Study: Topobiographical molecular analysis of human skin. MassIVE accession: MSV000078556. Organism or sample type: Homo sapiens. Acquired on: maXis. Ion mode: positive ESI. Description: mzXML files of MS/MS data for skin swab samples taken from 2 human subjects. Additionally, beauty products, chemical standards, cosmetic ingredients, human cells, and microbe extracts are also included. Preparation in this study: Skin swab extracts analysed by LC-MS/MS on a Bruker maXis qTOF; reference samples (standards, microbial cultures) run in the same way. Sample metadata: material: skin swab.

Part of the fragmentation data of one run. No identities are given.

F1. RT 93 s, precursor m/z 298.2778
# m/z;rel. int.
257.248;100
275.256;29
258.249;21
109.102;14
239.242;12
95.085;11
221.230;10
281.051;9
254.920;8
133.087;7
276.263;7
139.154;7
266.999;7
103.076;6

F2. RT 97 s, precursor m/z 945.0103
# m/z;rel. int.
704.193;100
450.905;96
719.486;96
665.487;87
776.238;83

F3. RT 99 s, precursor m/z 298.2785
# m/z;rel. int.
257.249;100
239.237;32
258.254;17
275.259;12
276.260;12
117.090;9
131.105;9
237.213;9
289.278;9
216.955;8
273.033;8
232.993;8
256.933;8
125.098;7

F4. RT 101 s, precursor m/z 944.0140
# m/z;rel. int.
248.940;100
555.944;96

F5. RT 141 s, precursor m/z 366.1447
# m/z;rel. int.
366.144;100
172.988;44
150.069;36
305.244;36
303.084;34
243.092;33
268.013;33
234.127;31
253.883;31

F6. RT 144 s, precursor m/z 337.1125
# m/z;rel. int.
213.112;100
318.675;58
175.005;53
183.137;53
213.008;53
166.082;50
236.041;50
242.143;50
314.889;50
187.019;48

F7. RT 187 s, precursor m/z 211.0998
# m/z;rel. int.
149.059;100
105.034;30
150.066;14
105.066;6
148.924;6
167.100;6
191.108;6
111.078;6
194.160;6

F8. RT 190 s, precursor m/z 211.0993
# m/z;rel. int.
149.060;100
105.035;42
150.064;15
106.034;8
101.016;7
160.032;6
164.110;6
110.071;6
191.067;6
149.935;5
117.921;5
127.112;5

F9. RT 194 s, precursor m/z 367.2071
# m/z;rel. int.
365.137;100
367.209;48
251.124;8
207.098;8
211.100;8
141.094;7
166.028;7
234.138;7
147.004;7
309.174;6
365.221;6
123.118;6
165.056;6
267.213;6

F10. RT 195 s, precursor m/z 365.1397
# m/z;rel. int.
365.136;100
310.169;9
309.163;7
226.119;7
239.083;6
307.263;6
340.011;6
243.090;5
303.247;5
251.125;5
269.020;5
349.207;5
130.999;5
134.073;5

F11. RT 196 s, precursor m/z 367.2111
# m/z;rel. int.
365.136;100
367.208;57
365.190;18
251.123;15
262.054;10
113.131;9
129.078;9
144.052;8
250.096;8
161.040;8
189.050;8
249.147;8
287.038;8
331.189;8

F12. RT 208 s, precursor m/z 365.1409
# m/z;rel. int.
365.139;100
363.209;8
363.173;7
243.096;6
345.144;6
228.069;5
149.028;5
349.197;5
246.100;5
162.988;5
163.115;5
206.087;5
213.124;5
217.157;5

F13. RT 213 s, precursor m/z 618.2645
# m/z;rel. int.
618.261;100
615.265;45
337.109;30
469.193;25
231.067;23
203.067;22
251.160;22
520.116;22
170.048;20
207.127;20
615.391;20
326.086;19
337.066;19
616.258;19

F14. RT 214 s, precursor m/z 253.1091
# m/z;rel. int.
253.109;100
153.021;33
172.046;24
170.049;23
128.027;18
209.155;17
125.106;15
251.163;14
177.100;12
236.940;12
237.156;11
154.023;10
231.139;10
217.166;10

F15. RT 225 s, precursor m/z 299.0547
# m/z;rel. int.
297.056;100
299.053;87
257.247;13
158.978;11
202.986;8
200.987;7
255.010;7
279.136;7
297.146;6
109.076;5
237.089;5
160.973;4
257.007;4
258.251;4

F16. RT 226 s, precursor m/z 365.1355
# m/z;rel. int.
365.135;100
363.215;18
251.131;10
282.101;10
214.106;9
228.126;9
320.086;9
151.030;8
146.096;8
317.200;8
167.066;7
293.082;7
232.068;7
243.226;7

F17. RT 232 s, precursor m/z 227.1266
# m/z;rel. int.
227.126;100
145.927;12
214.092;10
179.065;8
99.046;8
211.140;8
109.067;8
184.121;8
105.038;7
187.919;7
225.047;7
163.962;7
179.142;7
149.060;7

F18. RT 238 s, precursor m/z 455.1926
# m/z;rel. int.
455.187;100
261.106;13
137.066;12
109.099;10
189.115;9
105.073;9
157.018;9
167.113;9
217.157;9
301.032;9
363.195;9
103.022;8
231.136;8
453.251;8

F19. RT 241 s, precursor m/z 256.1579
# m/z;rel. int.
163.076;100
164.080;17
105.033;16
109.104;7
239.130;7
117.090;6
123.043;5
157.053;4
233.084;4

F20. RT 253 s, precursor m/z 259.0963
# m/z;rel. int.
259.096;100
257.248;23
106.037;14
173.085;13
241.191;12
217.087;12
107.087;11
237.111;11
226.185;10
145.122;10
160.992;10
173.160;10
237.218;10
245.074;10

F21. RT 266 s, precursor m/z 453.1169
# m/z;rel. int.
453.117;100
438.094;15
451.237;12
285.279;10
234.068;9
236.135;8
359.246;8
365.047;8
183.097;8
155.066;7
285.158;7
175.028;7
205.134;7
208.118;7

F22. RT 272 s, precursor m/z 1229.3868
# m/z;rel. int.
425.121;100
426.121;41
827.251;34
410.098;26
828.256;23
829.250;12
411.096;7
423.101;6
427.125;6
825.223;5
361.198;4

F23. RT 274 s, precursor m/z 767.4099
# m/z;rel. int.
365.277;100
365.136;48
366.281;39
307.271;28
240.230;27
366.140;26
425.117;18
367.272;10
365.073;9
311.196;9
429.730;9
533.918;8
672.073;8
289.032;8

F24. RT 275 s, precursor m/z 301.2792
# m/z;rel. int.
240.232;100
241.235;27

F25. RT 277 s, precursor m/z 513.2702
# m/z;rel. int.
513.266;100
311.097;8
111.087;6
217.144;6
165.092;6
109.059;5
120.079;5
139.079;5
164.036;5
353.269;5
356.926;5
443.271;5
133.957;5
327.196;5

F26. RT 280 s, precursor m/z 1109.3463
# m/z;rel. int.
365.100;100
425.119;44
767.228;31
768.234;23
707.213;22
366.106;20
395.073;15
350.073;13
335.049;10
708.208;10
411.101;7
426.124;6
403.126;6
769.234;5

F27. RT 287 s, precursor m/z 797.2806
# m/z;rel. int.
365.137;100
455.136;36
366.139;24
425.081;21
363.184;14
473.134;13
456.134;11
340.931;11
367.135;11
366.199;10
472.161;8
533.619;8
141.070;8
309.130;8

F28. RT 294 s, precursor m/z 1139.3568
# m/z;rel. int.
395.110;100
767.230;43
365.064;36
380.086;34
396.113;26
768.235;13
366.065;13
381.093;9
769.232;8
397.118;6
767.326;4

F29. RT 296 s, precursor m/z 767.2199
# m/z;rel. int.
395.110;100
396.114;32
365.062;13
397.100;7
367.061;6
366.070;6
398.065;5
693.439;5
481.875;5
409.909;4
160.098;4
289.181;4
323.191;4

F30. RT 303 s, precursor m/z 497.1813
# m/z;rel. int.
497.178;100
477.281;12
431.066;10
165.084;9
199.993;9
267.158;9
210.159;9
279.190;9
415.219;9
223.172;8
243.149;8
145.079;8
225.154;8
331.213;6

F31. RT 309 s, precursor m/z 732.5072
# m/z;rel. int.
318.301;100
319.303;29
316.323;23
317.324;14
282.278;11
270.276;8
320.308;8
437.194;7
732.507;6
713.418;5
300.291;5
119.085;4
264.262;4
243.143;4

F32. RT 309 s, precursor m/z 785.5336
# m/z;rel. int.
268.264;100
371.326;76
269.265;22
372.329;19

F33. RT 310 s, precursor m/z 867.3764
# m/z;rel. int.
453.170;100
454.170;34
438.194;12
437.197;11
455.169;7
499.179;6
569.312;6
151.077;6
721.727;6
512.851;6
557.266;6
95.087;5
143.108;5
211.129;5

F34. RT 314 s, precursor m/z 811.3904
# m/z;rel. int.
417.187;100
418.192;40
177.097;12
419.200;6
418.272;5
193.122;5
333.858;5
139.075;4
337.099;4
420.197;4
217.025;4
325.146;4
671.985;4
773.818;4

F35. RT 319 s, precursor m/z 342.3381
# m/z;rel. int.
342.337;100
163.075;13
105.034;7
280.954;5
144.056;5
102.090;5
262.228;4
164.081;4
283.030;4
323.229;4
156.110;4
169.090;4
192.104;4
261.192;4

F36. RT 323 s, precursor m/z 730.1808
# m/z;rel. int.
434.076;100
416.066;58
149.060;51
435.078;30
105.034;17
337.108;15
417.073;13
168.107;11
179.001;11
436.080;11
418.068;10
160.993;9
349.055;9
264.163;8

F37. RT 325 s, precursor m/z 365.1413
# m/z;rel. int.
365.136;100
363.168;13
270.977;10
282.138;9
349.312;9
344.070;8
107.085;8
223.169;8
149.025;8
182.111;8
225.160;8
328.243;8
235.096;6

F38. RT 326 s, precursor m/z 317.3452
# m/z;rel. int.
149.060;100
105.033;15
150.066;14
281.248;11
133.103;7
245.227;7
141.090;7
165.129;6
139.113;6
235.240;6
180.152;5
111.043;5
159.972;5
106.038;5

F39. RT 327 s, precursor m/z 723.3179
# m/z;rel. int.
337.105;100
338.107;19
339.254;17
409.200;15
345.206;7
410.205;6
349.200;6
645.302;6
155.111;5
339.111;5
105.077;5
141.096;5
395.218;5
465.240;5

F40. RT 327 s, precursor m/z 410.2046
# m/z;rel. int.
410.201;100
293.198;13
265.137;12
408.220;12
231.064;11
134.939;10
370.197;10
123.049;10
357.241;10
177.097;9
323.165;9
339.220;9
389.201;9

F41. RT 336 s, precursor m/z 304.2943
# m/z;rel. int.
212.237;100
91.056;90
216.025;42
209.160;39
113.061;37
117.982;33
204.998;33
141.070;30
146.097;30
222.042;28
241.018;28
263.903;27
285.271;27

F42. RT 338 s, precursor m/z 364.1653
# m/z;rel. int.
351.191;100
360.231;100
243.183;96
149.065;92
150.096;92
238.156;92
149.023;79
208.876;79
209.126;79
255.095;79
260.794;79
314.184;79
323.334;79
364.161;58

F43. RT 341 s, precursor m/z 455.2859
# m/z;rel. int.
455.283;100
266.113;45
267.123;21
252.133;14
282.128;9
356.100;9
103.022;8
286.274;8
111.080;8
157.066;8
303.195;8
355.237;8
111.043;7
191.069;7

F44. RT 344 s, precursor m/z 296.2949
# m/z;rel. int.
296.295;100
257.248;41
109.103;14
175.097;12
211.985;9
255.269;8
272.980;8
143.110;8
148.134;8
239.242;8
128.145;7
123.043;7
173.142;7
187.179;7

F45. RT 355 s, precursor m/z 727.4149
# m/z;rel. int.
385.266;100
386.270;39
381.114;15
138.092;9
707.408;9
382.115;9
196.093;8
383.117;8
387.276;6
403.242;6
211.210;5
385.207;5
455.093;5
227.126;5

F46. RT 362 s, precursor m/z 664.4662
# m/z;rel. int.
365.135;100
664.464;85
366.138;42
647.440;26
163.076;14
233.193;13
277.218;12
493.265;11
661.268;11
321.243;10
649.458;10
329.704;9
367.149;9
202.014;8

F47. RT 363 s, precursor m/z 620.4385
# m/z;rel. int.
620.437;100
603.411;25
604.414;20
321.237;12
370.120;12
160.994;11
277.221;11
323.216;9
233.193;9
257.166;9
365.151;9
175.097;8
107.084;8
191.108;8

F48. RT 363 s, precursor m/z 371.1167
# m/z;rel. int.
163.076;100
105.034;90
371.114;38
164.081;17
283.265;17
369.140;16
295.046;11
353.264;9
309.097;8
209.019;8
102.126;7
194.980;7
229.007;7
326.319;7

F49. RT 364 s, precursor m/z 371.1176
# m/z;rel. int.
163.076;100
105.034;93
371.115;61
309.096;32
164.078;18
368.146;15
283.263;13
369.114;13
311.053;12
368.359;10
106.040;10
253.020;9
310.095;8
354.331;8

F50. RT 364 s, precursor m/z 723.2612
# m/z;rel. int.
381.111;100
382.113;20
383.108;14

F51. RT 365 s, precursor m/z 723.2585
# m/z;rel. int.
381.109;100
382.114;28
383.108;13
365.133;10
385.111;5
379.143;4
386.050;4
399.057;4
671.233;4

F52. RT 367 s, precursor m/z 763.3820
# m/z;rel. int.
421.231;100
422.237;26
365.133;19
366.138;12
321.142;12
760.247;8
419.072;7
422.286;6
439.073;6
422.147;6
437.088;5
163.077;5
381.101;5
221.052;5

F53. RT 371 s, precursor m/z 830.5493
# m/z;rel. int.
830.548;100
227.201;96
228.202;28
814.524;19
813.507;14
111.045;11
399.179;9
340.223;7
234.184;6
650.275;6
747.368;6
99.048;6
124.081;6
175.144;6

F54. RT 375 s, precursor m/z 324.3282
# m/z;rel. int.
324.326;100
285.278;19
304.182;14
265.252;8
121.103;8
303.288;8
257.163;8
322.246;8
107.083;7
275.153;7
167.180;7
112.120;7
217.192;7
239.868;7

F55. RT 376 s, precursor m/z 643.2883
# m/z;rel. int.
365.135;100
227.198;28
366.138;28
228.203;8
253.073;8
381.115;7
367.138;7
624.427;7
626.416;7
215.908;6
126.105;6
621.609;6
371.230;6
456.707;6

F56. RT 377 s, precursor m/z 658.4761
# m/z;rel. int.
227.200;100
658.473;64
641.441;23
177.110;22
383.207;21
365.139;17
642.456;16
255.232;14
656.485;12
124.086;10
210.113;9
229.210;9
181.813;9
250.152;9

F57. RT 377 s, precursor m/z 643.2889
# m/z;rel. int.
365.137;100
366.138;37
227.205;15
367.120;11
627.484;11
620.078;8
149.976;8
214.089;8
277.088;7
439.290;7
611.435;7
111.116;7
210.151;7
321.202;7

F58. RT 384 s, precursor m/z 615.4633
# m/z;rel. int.
319.225;100
320.226;25
613.390;10
321.234;7
142.944;7
337.111;6
121.064;5
163.069;5
175.142;5
212.161;5
527.815;5
249.188;5
321.264;5
284.846;4

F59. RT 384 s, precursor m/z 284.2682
# m/z;rel. int.
265.251;100
111.080;96
247.243;87
266.203;83
191.182;77
121.100;74
149.129;66
150.137;60
135.121;57
125.137;51
111.116;47
214.120;47
95.091;45
139.114;45

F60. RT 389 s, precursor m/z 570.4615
# m/z;rel. int.
570.456;100
568.439;23
553.426;21
371.231;15
177.109;13
327.203;12
133.087;9
551.415;9
312.242;9
554.435;9
410.718;8
528.008;8
161.015;7
279.200;7

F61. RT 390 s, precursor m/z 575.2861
# m/z;rel. int.
575.283;100
142.938;8
163.076;8
573.385;5
571.456;4
239.087;4
243.124;4
149.062;4
151.035;4
471.324;4
495.320;4
496.415;3
383.277;3
455.335;3

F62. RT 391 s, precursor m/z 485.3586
# m/z;rel. int.
485.353;100
476.841;69
477.343;58
482.408;33
465.381;31
479.321;30
479.818;22
483.848;20
477.847;18
392.753;17
466.386;16
483.413;16
395.216;14
451.301;14

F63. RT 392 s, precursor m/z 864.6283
# m/z;rel. int.
864.626;100
860.510;9
389.135;7
861.613;6
355.233;5
577.291;5
587.163;5
133.086;5
447.071;5
848.599;5
447.323;5
555.329;5
301.271;5
642.365;5

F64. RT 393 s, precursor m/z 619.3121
# m/z;rel. int.
619.310;100
499.358;16
195.061;5
142.939;5
177.046;5
265.160;5
616.499;4
133.086;4
500.363;4
617.469;4
265.101;4
617.415;3
117.092;3
258.232;3

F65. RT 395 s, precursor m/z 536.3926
# m/z;rel. int.
536.388;100
527.876;45
530.354;15
102.071;13
133.087;12
528.377;12
436.774;11
117.094;9
134.093;8
439.773;8
428.774;8
240.111;7
290.226;7
317.161;7

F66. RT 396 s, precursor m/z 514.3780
# m/z;rel. int.
514.375;100
505.861;88
506.363;32
133.086;27
495.389;23
512.417;21
506.865;20
508.340;19
417.239;14
415.255;12
177.115;12
397.272;11
329.231;10
511.442;10

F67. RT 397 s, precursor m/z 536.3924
# m/z;rel. int.
536.389;100
133.088;76
527.876;35
177.113;30
528.380;28
528.878;23
530.352;23
436.771;16
371.225;14
495.729;13
448.227;12
213.228;12
257.248;12
124.077;11

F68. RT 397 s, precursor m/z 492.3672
# m/z;rel. int.
483.849;100
492.366;94
486.329;54
484.349;52
392.750;25
384.233;17
489.319;16
489.369;16
486.833;16
221.145;14
232.130;12
133.087;11
490.281;11
395.221;10

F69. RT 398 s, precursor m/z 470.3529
# m/z;rel. int.
468.389;100
451.363;93
461.837;74
452.366;41
470.351;35
462.338;27
464.315;20
370.739;17
462.840;15
133.085;12
373.715;11
453.368;9
463.342;9
183.211;8

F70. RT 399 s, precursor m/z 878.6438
# m/z;rel. int.
878.641;100
781.528;19
861.624;7
862.618;6
782.534;5
89.061;5
133.085;5
234.077;5
265.161;4
795.548;4
859.076;3
876.529;3
175.097;3
348.116;3

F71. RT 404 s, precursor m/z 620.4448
# m/z;rel. int.
620.441;100
283.265;8
617.490;7
134.091;7
322.271;7
113.076;6
618.514;6
234.083;6
323.141;6
618.920;6
188.107;6
209.129;6
345.099;6
131.108;5

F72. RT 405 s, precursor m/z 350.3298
# m/z;rel. int.
151.097;100
333.302;18
133.088;7
98.976;6
111.970;6
183.207;6
141.096;6
141.136;6
162.015;6
113.131;6
290.226;6
331.214;6
97.034;6
177.160;6

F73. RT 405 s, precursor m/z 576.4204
# m/z;rel. int.
576.415;100
574.397;11
574.478;6
245.228;6
530.006;6
134.956;5
574.864;5
239.148;5
550.318;5
159.120;5
351.254;5
555.418;5
267.164;4
318.203;4

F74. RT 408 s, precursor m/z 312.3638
# m/z;rel. int.
312.362;100
149.061;4
121.031;2
111.120;2
105.033;2
135.115;2
166.174;2
123.113;1
269.878;1
299.681;1
310.141;1
144.094;1
161.135;1
167.103;1

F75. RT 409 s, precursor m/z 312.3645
# m/z;rel. int.
312.363;100
105.034;3
149.062;2
279.228;2
270.842;1
302.700;1
261.163;1
310.342;1
139.993;1
213.019;1
223.059;1
187.146;1
280.247;1
294.243;1

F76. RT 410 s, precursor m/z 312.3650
# m/z;rel. int.
312.363;100
149.060;4
256.134;1
109.096;1
257.226;1
288.701;1
168.984;1
310.217;1
310.364;1
218.204;1
193.114;1
221.180;1
257.064;1
277.214;1

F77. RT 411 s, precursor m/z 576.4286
# m/z;rel. int.
413.380;100
395.370;40
414.379;32
173.129;25
556.435;17
415.392;17
407.364;15
353.318;12
156.083;11
573.339;11
573.473;11
144.092;10
233.084;10
151.152;10

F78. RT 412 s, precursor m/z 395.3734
# m/z;rel. int.
195.123;100
133.086;38
377.326;34
395.368;17
378.323;17
196.129;8
177.110;7
131.085;5
287.193;5
152.100;5
174.973;5
315.185;5
113.137;5
149.026;5

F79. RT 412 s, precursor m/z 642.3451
# m/z;rel. int.
642.343;100
191.105;42
475.247;28
283.267;23
173.092;22
133.089;22
325.181;21
133.066;21
135.083;19
476.253;18
419.220;17
143.087;15
136.086;14
639.431;14

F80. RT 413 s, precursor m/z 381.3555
# m/z;rel. int.
381.350;100
145.103;24
159.116;20
105.072;11
151.150;10
111.119;10
109.102;10
160.120;10
195.126;10
136.120;9
137.127;9
233.225;9
133.100;9
255.207;8

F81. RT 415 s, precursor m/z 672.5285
# m/z;rel. int.
672.526;100
655.501;36
173.153;34
289.242;31
231.200;22
283.265;21
255.237;17
256.239;16
347.278;16
232.196;13
365.130;12
349.266;12
291.216;10
427.272;10

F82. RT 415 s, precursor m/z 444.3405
# m/z;rel. int.
444.337;100
241.963;8
197.121;7
226.208;7
253.133;6
149.096;6
230.964;6
276.271;6
409.196;6
425.409;6
113.071;5
337.201;5
426.352;5
326.217;5

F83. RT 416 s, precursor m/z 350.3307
# m/z;rel. int.
151.098;100
333.298;26
152.099;13
133.086;8
335.300;7
334.299;5
348.287;5
267.198;4

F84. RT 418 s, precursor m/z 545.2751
# m/z;rel. int.
545.273;100
387.243;23
329.209;22
211.205;14
465.382;14
542.362;13
335.188;12
466.383;12
273.180;11
429.254;11
283.176;9
306.221;8
397.307;8
111.045;8

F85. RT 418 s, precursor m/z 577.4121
# m/z;rel. int.
397.348;100
398.350;26
495.371;18
303.181;16
575.411;15
399.362;7
496.377;7
267.164;6
416.365;5
304.182;5
415.355;5

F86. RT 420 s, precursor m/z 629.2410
# m/z;rel. int.
629.233;100
430.384;8
261.114;8
197.099;6
141.114;6
411.363;5
627.315;5
265.107;5
183.180;5
197.227;4
211.155;4
247.071;4
295.195;4
343.236;4

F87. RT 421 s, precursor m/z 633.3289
# m/z;rel. int.
633.324;100
133.084;17
631.443;15
630.239;13
239.086;13
513.382;12
626.426;9
465.312;8
631.232;8
623.429;7
629.228;7
514.377;7
625.910;7
212.063;7

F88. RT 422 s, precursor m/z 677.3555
# m/z;rel. int.
677.351;100
557.405;10
365.138;9
558.409;8
142.940;6
366.145;5
603.398;5
631.392;5
239.086;5
675.471;5
452.332;4
215.143;4
309.276;4
597.503;4

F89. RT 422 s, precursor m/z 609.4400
# m/z;rel. int.
609.437;100
395.367;63
396.374;32
531.391;21
601.422;16
241.197;13
605.432;12
145.103;12
163.076;11
221.117;11
526.428;11
159.123;10
254.193;10
447.386;9

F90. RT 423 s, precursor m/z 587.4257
# m/z;rel. int.
587.424;100
578.909;22
579.416;14
579.912;10
551.298;10
581.894;10
177.118;9
133.086;8
581.386;8
582.382;8
195.122;6
339.222;6
250.162;6
124.081;6

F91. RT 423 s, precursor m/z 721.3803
# m/z;rel. int.
721.379;100
601.432;34
621.457;16
620.440;15
602.433;11
603.446;10
330.090;9
619.439;8
585.752;8
151.032;7
239.102;7
249.222;7
271.205;7
615.433;7
